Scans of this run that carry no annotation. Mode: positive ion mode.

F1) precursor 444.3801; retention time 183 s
59.0615,100 191.1783,2 324.2274,3 381.3717,12 395.3176,5 427.3657,7
444.3772,93

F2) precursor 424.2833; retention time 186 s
96.9906,4 237.1492,65 239.1513,7 266.1485,22 282.1501,3 310.1387,6
323.2239,100 341.2369,49 359.2464,5 359.2616,5 364.2518,10 383.2620,5
406.3710,7 422.2645,16 424.2777,99

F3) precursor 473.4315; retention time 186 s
88.0781,20 88.1131,100 341.1530,2 471.8157,5 473.4259,57

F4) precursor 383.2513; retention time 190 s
301.1393,10 323.2244,100 341.2348,57 359.2442,5 383.2538,34

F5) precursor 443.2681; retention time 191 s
309.2087,37 323.2245,100 327.2188,15 341.2345,46 345.2306,3 359.2456,5
383.2435,13 383.2798,7 401.2557,3 401.2875,4 443.2658,33

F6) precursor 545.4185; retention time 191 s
146.9794,1 147.1129,1 175.1452,1 247.1607,1 273.1839,6 279.2326,1
295.2226,8 301.2155,1 321.2365,4 329.2403,1 349.3106,1 419.3899,1
429.3759,1 433.4123,1 485.2092,2 485.2669,2 486.2675,2 492.4438,2
509.4668,1 510.2580,1 527.3250,2 527.4057,3 527.4783,9 527.5092,2
545.4141,100

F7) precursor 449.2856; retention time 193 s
104.9918,12 315.2274,9 367.2813,100 389.2602,26 389.3554,5 407.2617,6
431.3452,3 431.3900,2 449.2816,31

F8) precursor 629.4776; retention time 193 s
59.0639,1 199.0207,3 453.3799,3 569.3851,5 597.4523,2 601.4745,1
611.3271,2 629.4774,100

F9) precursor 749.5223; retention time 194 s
367.2772,3 391.2138,7 405.2262,5 437.2542,6 465.2490,34 615.4641,23
629.4755,14 633.4714,5 689.4453,2 689.4990,100 707.5005,3 749.5192,85

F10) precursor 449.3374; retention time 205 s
59.0620,100 149.1211,2 361.3054,5 367.2815,9 389.3020,2 414.2900,2
417.3434,21 431.3801,26

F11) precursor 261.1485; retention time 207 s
98.9755,100 99.9790,8 116.9848,2 140.0028,42 140.9603,3 141.0060,33
141.0399,5 158.9958,8 159.0204,5 159.0364,23 160.0011,8 160.0355,31
200.9666,12 201.0625,14

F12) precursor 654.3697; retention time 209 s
353.1871,6 393.0854,3 525.1818,4 525.2146,5 581.2440,27 581.2775,9
637.3054,100 637.3381,79 654.3746,10

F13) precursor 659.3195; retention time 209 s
133.0859,1 574.3787,2 624.4440,1 650.9756,1 657.1882,2 659.3212,100

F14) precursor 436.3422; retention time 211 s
57.0713,2 71.0854,2 113.1304,2 149.0224,80 167.0322,16 249.1660,2
261.1468,5 279.1548,9 376.2668,2 391.2842,75 418.3812,2 419.2370,2
419.3700,9 436.3419,100

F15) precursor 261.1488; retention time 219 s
54.9877,2 98.9752,100 99.9780,20 140.0022,27 140.9632,7 141.0042,20
147.1207,3 158.9962,9 159.0298,15 159.9941,7 160.0343,27 177.0050,3
178.0440,5 201.0624,10 205.1223,3 220.0908,7 225.1169,7 226.1802,6

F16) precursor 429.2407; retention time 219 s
59.0613,1 71.0858,1 88.1113,1 89.1150,1 97.1005,1 132.1375,1
137.0941,1 137.1042,1 165.0894,37 179.1048,2 184.0741,2 205.1225,6
309.2792,1 310.2771,2 312.2965,2 369.1745,1 386.9651,2 391.3402,2
412.3518,2 412.3805,5 429.2394,100

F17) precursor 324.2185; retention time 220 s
57.0723,3 88.1145,4 104.9899,2 149.0229,100 181.1113,8 205.0854,29
242.2485,39 279.1580,65 324.2155,88

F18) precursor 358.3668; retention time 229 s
57.0736,1 70.0700,1 88.0743,1 88.1107,2 135.1178,1 152.0592,1
165.0688,2 177.1244,1 215.0236,1 228.0899,1 256.9666,6 274.9769,4
298.9570,1 340.3568,4 341.0936,23 341.2733,1 341.3081,3 342.0990,2
358.3675,100

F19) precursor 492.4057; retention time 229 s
57.0722,3 60.0811,3 88.1141,3 100.1129,4 102.1274,100 149.0233,4
163.0148,2 235.1427,3 251.0474,18 307.1118,25 323.1045,2 363.1716,58
414.8824,3 419.2342,28 433.2674,3 436.2367,9 475.2968,67 492.4021,47

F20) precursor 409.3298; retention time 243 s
57.0706,1 113.1337,1 133.0880,1 149.0236,10 150.0268,3 167.0324,2
168.0376,1 195.1220,2 235.2390,1 280.1612,2 373.3454,1 391.2806,1
391.3540,4 391.3913,2 392.2874,11 392.3420,3 409.3271,100

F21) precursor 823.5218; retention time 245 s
149.0961,1 153.0887,1 184.0717,1 219.1738,4 282.1094,3 310.1019,23
352.1500,22 400.1484,1 416.1411,2 428.1397,1 514.2628,2 522.1876,6
570.3187,10 578.2516,1 682.5089,1 763.4728,3 763.5263,1 788.4801,1
805.5478,1 805.5743,1 820.8990,1 823.5225,100

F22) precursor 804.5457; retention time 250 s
184.0731,4 301.1405,2 413.2667,77 414.2704,73 621.4872,4 745.4783,5
804.5510,100

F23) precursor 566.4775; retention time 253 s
88.1123,28 104.1066,2 121.1041,3 147.1163,4 151.1511,2 184.0715,2
243.2077,6 247.2429,4 257.2253,4 286.2452,4 311.2945,8 369.3498,100
413.2648,2 446.7682,2 461.1895,5 464.3774,5 479.3713,10 484.3531,2
506.3217,12 531.4382,4 548.3867,10 548.4091,3 549.3713,5 549.4351,3
549.4446,5 566.4799,97

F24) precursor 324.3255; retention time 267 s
86.0974,3 88.1115,1 131.0681,1 149.0220,22 205.0837,7 241.1189,1
263.9833,1 279.1577,11 307.1706,1 307.2065,2 324.3247,100

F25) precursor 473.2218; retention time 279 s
117.0088,2 147.0195,12 147.1152,4 165.0294,5 210.9906,3 229.0007,6
249.0660,12 305.0331,4 305.1295,22 361.0956,7 361.1923,55 413.2663,5
417.1584,100 417.2541,35 473.2205,46

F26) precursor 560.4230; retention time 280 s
88.1126,26 146.1115,2 279.2307,1 287.1822,3 383.3223,1 417.2563,9
500.8392,4 543.4673,4 560.4213,100

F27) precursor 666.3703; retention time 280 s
279.1132,2 335.1768,2 433.1529,2 453.1201,3 509.1839,11 565.2457,7
621.3096,89 666.3661,100

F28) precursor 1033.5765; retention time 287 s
413.2654,47 643.2906,83 1033.5659,100

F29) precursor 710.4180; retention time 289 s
88.1129,14 89.1161,5 527.4688,1 623.3130,1 644.3091,1 651.4487,1
693.4050,1 708.1364,1 710.4206,100

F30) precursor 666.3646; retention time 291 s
279.1149,2 335.1786,3 433.1537,4 453.1174,1 509.1875,10 565.2471,6
621.3113,71 625.4462,3 666.3674,100

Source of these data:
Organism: Homo sapiens
Preparation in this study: Serum lipid extraction.
Sample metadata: method: LC-QTOF positive mode; clinical group: secondary progressive multiple sclerosis; material: serum
Data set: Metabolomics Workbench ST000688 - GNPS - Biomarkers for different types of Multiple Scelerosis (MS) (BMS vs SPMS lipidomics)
